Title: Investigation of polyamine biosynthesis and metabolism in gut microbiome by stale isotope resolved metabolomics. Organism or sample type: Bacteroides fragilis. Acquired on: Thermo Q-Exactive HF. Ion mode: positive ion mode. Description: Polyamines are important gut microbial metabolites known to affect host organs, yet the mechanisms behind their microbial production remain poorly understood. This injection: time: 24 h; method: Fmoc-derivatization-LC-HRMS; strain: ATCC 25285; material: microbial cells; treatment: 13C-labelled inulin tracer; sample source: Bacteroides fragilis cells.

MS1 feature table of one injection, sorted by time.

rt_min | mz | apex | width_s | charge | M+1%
12.21 | 207.159 | 1.1e6 | 80 | - | -
12.21 | 278.248 | 1.8e6 | 9 | - | -
12.21 | 314.269 | 1.8e6 | 9 | - | -
12.25 | 92.037 | 1.3e6 | 302 | - | -
12.25 | 281.248 | 1.0e6 | 34 | - | -
12.25 | 300.290 | 9.2e5 | 12 | 1 | 22
12.26 | 85.040 | 1.5e6 | 7 | - | -
12.26 | 312.281 | 1.2e6 | 17 | - | -
12.26 | 122.071 | 1.1e6 | 5 | - | -
12.27 | 304.870 | 8.6e5 | 5 | - | -
12.28 | 129.102 | 6.6e6 | 16 | - | -
12.28 | 362.225 | 1.6e6 | 9 | 1 | 14
12.29 | 110.072 | 3.3e6 | 5 | - | -
12.29 | 123.079 | 3.0e6 | 2 | - | -
12.29 | 326.269 | 2.9e6 | 17 | - | -
12.29 | 81.045 | 2.0e6 | 4 | - | -
12.29 | 99.056 | 1.5e6 | 4 | - | -
12.29 | 113.071 | 1.1e6 | 4 | - | -
12.31 | 827.439 | 2.1e6 | 7 | 1 | 49
12.31 | 139.003 | 2.1e6 | 5 | - | -
12.31 | 213.076 | 1.7e6 | 10 | 1 | 13
12.31 | 129.018 | 1.2e6 | 9 | - | -
12.32 | 361.222 | 7.7e6 | 9 | - | -
12.32 | 279.195 | 6.6e6 | 9 | 1 | 18
12.32 | 441.189 | 6.6e6 | 10 | 1 | 21
12.32 | 273.097 | 5.0e6 | 9 | 1 | 11
12.32 | 448.290 | 3.3e6 | 12 | 1 | 24
12.32 | 83.061 | 2.8e6 | 2 | - | -
12.32 | 259.154 | 2.6e6 | 9 | 1 | 18
12.32 | 217.034 | 2.2e6 | 9 | - | -
12.32 | 281.202 | 2.0e6 | 9 | 1 | 21
12.32 | 237.221 | 1.6e6 | 10 | - | -
12.32 | 269.138 | 1.4e6 | 10 | - | -
12.32 | 157.013 | 1.4e6 | 8 | - | -
12.32 | 111.008 | 1.3e6 | 10 | - | -
12.33 | 185.081 | 1.7e6 | 10 | 1 | 12
12.34 | 446.275 | 1.1e6 | 8 | - | -
12.34 | 352.284 | 1.1e6 | 12 | 1 | 31
12.35 | 255.232 | 2.7e6 | 9 | - | -
12.35 | 265.159 | 8.5e5 | 8 | - | -
12.37 | 85.077 | 7.0e6 | 5 | - | -
12.37 | 83.061 | 5.0e6 | 6 | - | -
12.37 | 110.072 | 3.4e6 | 6 | - | -
12.37 | 344.316 | 1.4e6 | 9 | 1 | 23
12.37 | 128.118 | 1.3e6 | 4 | - | -
12.40 | 338.342 | 2.6e6 | 76 | 1 | 24
12.40 | 166.086 | 1.4e6 | 36 | - | -
12.41 | 523.246 | 4.6e6 | 9 | - | -
12.41 | 118.087 | 2.9e6 | 10 | - | -
12.41 | 111.021 | 2.6e6 | 3 | - | -
12.41 | 587.369 | 9.6e5 | 11 | - | -
12.42 | 189.112 | 1.3e6 | 8 | - | -
12.43 | 487.296 | 1.9e6 | 10 | 1 | 17
12.43 | 105.070 | 1.2e6 | 23 | - | -
12.43 | 337.285 | 1.1e6 | 10 | 1 | 28
12.44 | 85.077 | 7.6e6 | 4 | - | -
12.44 | 133.101 | 1.4e6 | 8 | 1 | 13
12.44 | 115.087 | 1.2e6 | 41 | - | -
12.44 | 319.300 | 1.2e6 | 10 | - | -
12.44 | 91.055 | 1.0e6 | 13 | - | -
12.45 | 199.169 | 3.6e6 | 8 | 1 | 14
12.45 | 337.201 | 3.5e6 | 8 | - | -
12.45 | 528.332 | 2.6e6 | 6 | 1 | 37
12.45 | 111.117 | 2.5e6 | 8 | - | -
12.45 | 111.021 | 2.3e6 | 6 | - | -
12.45 | 242.211 | 1.2e6 | 11 | 1 | 24
12.46 | 561.275 | 4.1e6 | 8 | 1 | 38
12.46 | 130.159 | 3.2e6 | 112 | - | -
12.46 | 524.249 | 1.5e6 | 10 | - | -
12.46 | 530.347 | 9.4e5 | 8 | 1 | 40
12.47 | 242.248 | 1.5e6 | 22 | 1 | 18
12.47 | 376.319 | 1.4e6 | 10 | - | -
12.47 | 309.204 | 7.9e5 | 9 | - | -
12.49 | 228.196 | 7.6e6 | 12 | 1 | 16
12.49 | 330.264 | 1.5e6 | 16 | - | -
12.50 | 538.353 | 1.2e6 | 10 | - | -
12.50 | 530.325 | 1.0e6 | 9 | 1 | 29
12.50 | 392.313 | 9.2e5 | 7 | 1 | 24
12.52 | 122.071 | 1.3e6 | 3 | - | -
12.54 | 263.237 | 7.0e6 | 9 | 1 | 18
12.54 | 472.180 | 4.5e6 | 9 | 1 | 26
12.54 | 337.155 | 1.7e6 | 33 | 1 | 24
12.54 | 245.226 | 1.5e6 | 9 | 1 | 21
12.55 | 600.556 | 2.8e6 | 45 | - | -
12.55 | 81.045 | 1.8e6 | 3 | - | -
12.55 | 238.199 | 1.1e6 | 10 | - | -
12.55 | 602.563 | 7.8e5 | 42 | - | -
12.56 | 267.268 | 1.4e6 | 27 | 1 | 26
12.56 | 396.253 | 8.1e5 | 7 | 1 | 31
12.57 | 434.139 | 1.9e6 | 8 | 1 | 33
12.58 | 265.253 | 6.7e6 | 9 | 1 | 19
12.58 | 417.321 | 6.0e6 | 9 | 1 | 28
12.58 | 455.277 | 3.7e6 | 10 | 1 | 22
12.58 | 118.087 | 2.7e6 | 37 | 1 | 8
12.58 | 288.281 | 2.4e6 | 19 | - | -
12.58 | 541.539 | 2.4e6 | 12 | 1 | 24
12.58 | 434.348 | 2.4e6 | 10 | 1 | 31
12.58 | 114.092 | 2.0e6 | 91 | - | -
12.58 | 511.352 | 1.6e6 | 18 | - | -
12.58 | 247.242 | 1.3e6 | 7 | 1 | 20
12.58 | 601.559 | 1.1e6 | 37 | - | -
12.58 | 460.363 | 9.9e5 | 9 | 1 | 28
12.58 | 228.232 | 9.1e5 | 10 | - | -
12.59 | 363.310 | 8.4e5 | 10 | - | -
12.61 | 540.535 | 6.5e6 | 11 | - | -
12.61 | 300.290 | 1.6e6 | 10 | 1 | 24
12.61 | 319.284 | 1.1e6 | 9 | 1 | 23
12.61 | 359.306 | 8.0e5 | 9 | - | -
12.62 | 122.071 | 1.5e6 | 5 | - | -
12.64 | 81.045 | 1.8e6 | 4 | - | -
12.64 | 99.056 | 1.6e6 | 4 | - | -
12.64 | 113.071 | 1.2e6 | 4 | - | -
12.64 | 284.295 | 7.9e5 | 24 | - | -
12.65 | 85.077 | 8.1e6 | 4 | - | -
12.65 | 123.079 | 2.8e6 | 5 | - | -
12.65 | 97.077 | 2.5e6 | 6 | - | -
12.65 | 126.103 | 2.0e6 | 16 | - | -
12.65 | 87.092 | 2.0e6 | 6 | - | -
12.65 | 112.087 | 2.0e6 | 7 | - | -
12.65 | 163.098 | 1.6e6 | 4 | - | -
12.65 | 445.120 | 1.3e6 | 9 | 1 | 36
12.65 | 98.072 | 1.1e6 | 5 | - | -
12.65 | 149.082 | 9.7e5 | 3 | - | -
12.65 | 82.053 | 9.6e5 | 12 | - | -
12.65 | 136.087 | 9.3e5 | 4 | - | -
12.65 | 138.103 | 8.8e5 | 4 | - | -
12.65 | 281.202 | 8.7e5 | 9 | 1 | 25
12.66 | 275.258 | 2.0e6 | 10 | - | -
12.67 | 279.196 | 2.2e6 | 9 | 1 | 26
12.68 | 363.172 | 1.3e6 | 7 | 1 | 19
12.69 | 555.225 | 2.7e6 | 27 | - | -
12.69 | 362.305 | 8.8e5 | 9 | - | -
12.70 | 406.214 | 8.1e5 | 5 | - | -
12.71 | 385.154 | 1.3e6 | 8 | 1 | 23
12.75 | 421.251 | 1.3e6 | 32 | - | -
12.75 | 423.252 | 8.8e5 | 28 | 1 | 29
12.77 | 247.206 | 8.7e5 | 9 | 1 | 27
12.78 | 87.092 | 2.2e6 | 4 | - | -
12.80 | 374.303 | 4.3e6 | 9 | 1 | 24
12.81 | 314.269 | 1.2e6 | 10 | 1 | 26
12.82 | 111.021 | 2.5e6 | 19 | - | -
12.82 | 268.264 | 1.2e6 | 11 | 1 | 17
12.83 | 83.061 | 6.0e6 | 5 | - | -
12.84 | 123.079 | 3.0e6 | 4 | - | -
12.84 | 87.092 | 2.0e6 | 2 | - | -
12.84 | 81.045 | 1.7e6 | 3 | - | -
12.86 | 343.212 | 8.8e5 | 9 | - | -
12.87 | 99.513 | 1.4e6 | 44 | - | -
12.87 | 386.350 | 1.2e6 | 55 | - | -
12.89 | 387.310 | 1.4e6 | 10 | 1 | 27
12.89 | 103.055 | 7.8e5 | 9 | - | -
12.90 | 226.071 | 7.7e6 | 9 | 1 | 11
12.90 | 121.065 | 6.9e6 | 10 | 1 | 8
12.90 | 604.209 | 5.8e6 | 11 | 1 | 43
12.90 | 251.237 | 3.3e6 | 11 | 1 | 19
12.90 | 620.183 | 3.0e6 | 12 | 1 | 44
12.90 | 281.284 | 2.7e6 | 9 | 1 | 21
12.90 | 111.092 | 2.7e6 | 15 | 1 | 8
12.90 | 625.270 | 1.9e6 | 9 | 1 | 37
12.90 | 118.065 | 1.1e6 | 11 | - | -
12.90 | 182.081 | 9.7e5 | 11 | - | -
12.91 | 269.248 | 6.4e6 | 9 | 1 | 20
12.91 | 233.226 | 8.1e5 | 11 | 1 | 21
12.93 | 385.346 | 3.9e6 | 58 | - | -
12.95 | 83.061 | 7.4e6 | 4 | - | -
12.95 | 110.072 | 4.2e6 | 14 | - | -
12.95 | 101.071 | 2.2e6 | 7 | - | -
12.95 | 122.072 | 2.0e6 | 14 | - | -
12.95 | 99.056 | 1.6e6 | 5 | - | -
12.95 | 128.118 | 1.4e6 | 4 | - | -
12.95 | 113.071 | 9.8e5 | 7 | - | -
12.95 | 202.109 | 8.6e5 | 3 | - | -
12.96 | 328.285 | 1.9e6 | 10 | 1 | 24
13.02 | 342.300 | 2.0e6 | 9 | 1 | 22
13.03 | 734.578 | 2.1e6 | 10 | 1 | 51
13.03 | 126.103 | 1.9e6 | 6 | - | -
13.03 | 155.129 | 9.7e5 | 13 | - | -
13.06 | 83.061 | 7.4e6 | 3 | - | -
13.06 | 123.079 | 3.8e6 | 2 | - | -
13.06 | 81.045 | 2.3e6 | 4 | - | -
13.06 | 85.040 | 1.5e6 | 4 | - | -
13.08 | 111.021 | 3.0e6 | 39 | - | -
13.11 | 351.301 | 4.2e6 | 10 | 1 | 21
13.11 | 448.285 | 3.0e6 | 10 | 1 | 33
13.11 | 466.295 | 2.8e6 | 10 | 1 | 32
13.11 | 483.322 | 2.3e6 | 10 | 1 | 37
13.11 | 488.277 | 1.5e6 | 9 | 1 | 34
13.11 | 296.128 | 1.0e6 | 10 | 1 | 20
13.11 | 270.206 | 1.0e6 | 10 | 1 | 16
13.12 | 226.217 | 4.8e6 | 10 | 1 | 12
13.12 | 111.092 | 2.7e6 | 13 | - | -
13.12 | 112.087 | 2.2e6 | 13 | - | -
13.12 | 244.227 | 8.3e5 | 11 | - | -
13.13 | 83.061 | 6.8e6 | 3 | - | -
13.13 | 87.092 | 2.6e6 | 10 | - | -
13.13 | 81.045 | 1.7e6 | 3 | - | -
13.13 | 99.056 | 1.5e6 | 2 | - | -
13.15 | 957.389 | 5.3e6 | 10 | 1 | 63
13.15 | 453.319 | 2.1e6 | 10 | - | -
13.15 | 554.551 | 1.8e6 | 14 | - | -
